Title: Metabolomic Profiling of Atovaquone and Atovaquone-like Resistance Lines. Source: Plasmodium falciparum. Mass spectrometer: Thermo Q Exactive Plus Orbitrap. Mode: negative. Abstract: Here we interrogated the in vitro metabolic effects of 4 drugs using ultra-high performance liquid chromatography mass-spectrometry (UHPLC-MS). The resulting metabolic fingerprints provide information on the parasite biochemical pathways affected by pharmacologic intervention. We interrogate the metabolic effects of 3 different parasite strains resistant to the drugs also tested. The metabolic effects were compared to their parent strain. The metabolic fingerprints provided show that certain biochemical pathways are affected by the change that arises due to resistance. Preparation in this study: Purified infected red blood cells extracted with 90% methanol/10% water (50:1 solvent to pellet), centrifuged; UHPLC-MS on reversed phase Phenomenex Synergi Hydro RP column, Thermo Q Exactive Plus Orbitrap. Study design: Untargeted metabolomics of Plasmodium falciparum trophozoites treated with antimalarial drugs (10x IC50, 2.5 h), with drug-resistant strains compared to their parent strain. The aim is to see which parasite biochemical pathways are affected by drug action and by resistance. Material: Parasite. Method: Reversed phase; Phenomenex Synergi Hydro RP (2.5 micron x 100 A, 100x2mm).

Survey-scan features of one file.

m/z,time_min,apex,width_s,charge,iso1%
340.250,20.27,1.8e5,8,1,19
465.334,20.27,1.8e5,10,1,26
375.266,20.27,1.0e5,7,1,29
466.365,20.27,8.1e4,6,1,27
384.276,20.27,8.0e4,13,-,-
305.176,20.27,7.0e4,6,-,-
375.242,20.27,5.9e4,7,-,-
339.265,20.27,4.9e4,16,-,-
324.255,20.27,4.9e4,17,-,-
575.462,20.28,1.4e5,12,1,31
531.455,20.28,1.0e5,13,-,-
574.466,20.28,6.7e4,12,-,-
277.181,20.28,4.6e4,10,-,-
335.211,20.29,1.5e5,12,1,18
630.560,20.29,9.1e4,8,1,44
674.567,20.30,1.1e5,7,1,47
420.324,20.30,4.7e4,22,-,-
673.571,20.32,5.9e4,7,-,-
408.259,20.33,1.2e5,6,-,-
397.380,20.33,7.3e4,7,-,-
436.318,20.33,6.8e4,8,-,-
469.401,20.33,6.2e4,22,-,-
404.281,20.33,5.0e4,8,-,-
694.958,20.34,1.8e5,5,1,15
297.153,20.34,1.2e5,7,-,-
433.357,20.34,1.2e5,7,1,26
405.314,20.34,1.0e5,11,1,21
423.287,20.34,9.2e4,68,1,24
352.213,20.34,6.6e4,6,-,-
400.307,20.34,5.8e4,12,-,-
407.262,20.34,5.6e4,6,-,-
254.176,20.34,5.5e4,7,-,-
340.213,20.35,2.7e5,7,1,19
433.308,20.38,1.2e5,8,1,27
378.229,20.38,1.2e5,7,1,25
315.254,20.38,6.5e4,7,-,-
334.287,20.38,5.5e4,9,-,-
269.212,20.39,2.6e5,9,1,17
366.265,20.39,8.1e4,17,-,-
493.329,20.39,5.6e4,44,-,-
337.208,20.39,4.5e4,12,-,-
254.249,20.40,1.6e5,6,1,16
298.239,20.40,7.8e4,10,-,-
426.287,20.40,4.6e4,26,-,-
399.360,20.41,5.9e4,9,-,-
414.315,20.43,6.2e4,7,-,-
346.260,20.44,1.2e5,9,1,20
477.334,20.44,1.1e5,7,1,24
413.339,20.44,8.8e4,13,1,24
414.334,20.44,7.3e4,7,-,-
378.338,20.44,6.1e4,7,-,-
455.350,20.44,5.9e4,48,-,-
362.271,20.44,5.8e4,6,-,-
433.248,20.44,5.7e4,6,-,-
441.289,20.44,5.5e4,7,-,-
401.258,20.47,3.0e5,6,1,23
447.336,20.47,2.1e5,7,1,24
427.318,20.47,1.5e5,8,1,21
339.302,20.47,1.4e5,10,1,19
451.355,20.47,1.0e5,6,1,29
403.237,20.47,6.4e4,10,-,-
367.297,20.47,5.8e4,18,-,-
393.313,20.47,5.6e4,11,-,-
428.277,20.47,5.5e4,5,-,-
428.285,20.47,5.2e4,8,1,36
331.239,20.47,4.9e4,6,-,-
382.297,20.49,8.9e4,7,1,25
427.282,20.51,2.2e5,8,-,-
385.344,20.52,1.7e5,6,1,24
348.255,20.52,8.0e4,10,1,24
252.161,20.52,4.9e4,9,-,-
268.228,20.53,4.8e4,7,-,-
421.308,20.54,2.3e5,8,1,24
361.263,20.54,1.7e5,6,1,18
325.286,20.54,1.5e5,6,1,21
397.380,20.55,5.2e4,7,-,-
390.338,20.55,4.5e4,6,-,-
309.174,20.56,2.6e5,6,1,16
330.229,20.56,1.9e5,12,1,20
412.271,20.56,1.5e5,7,1,22
362.247,20.56,6.0e4,8,-,-
561.446,20.58,2.5e5,14,1,29
411.323,20.58,2.1e5,11,1,24
517.439,20.58,2.1e5,12,1,30
271.228,20.58,1.8e5,10,-,-
357.276,20.58,1.8e5,8,1,22
560.450,20.58,1.3e5,13,-,-
537.425,20.58,7.2e4,14,1,24
516.443,20.58,4.6e4,14,-,-
473.396,20.59,1.4e5,20,1,30
414.287,20.59,6.4e4,12,-,-
467.386,20.59,5.3e4,11,-,-
459.300,20.59,4.8e4,13,-,-
744.954,20.60,8.9e4,6,-,-
523.375,20.60,4.5e4,17,-,-
361.271,20.61,1.2e5,9,1,23
337.286,20.61,1.2e5,7,1,19
321.174,20.61,9.9e4,6,1,17
449.352,20.61,6.2e4,22,1,21
379.297,20.61,5.7e4,22,-,-
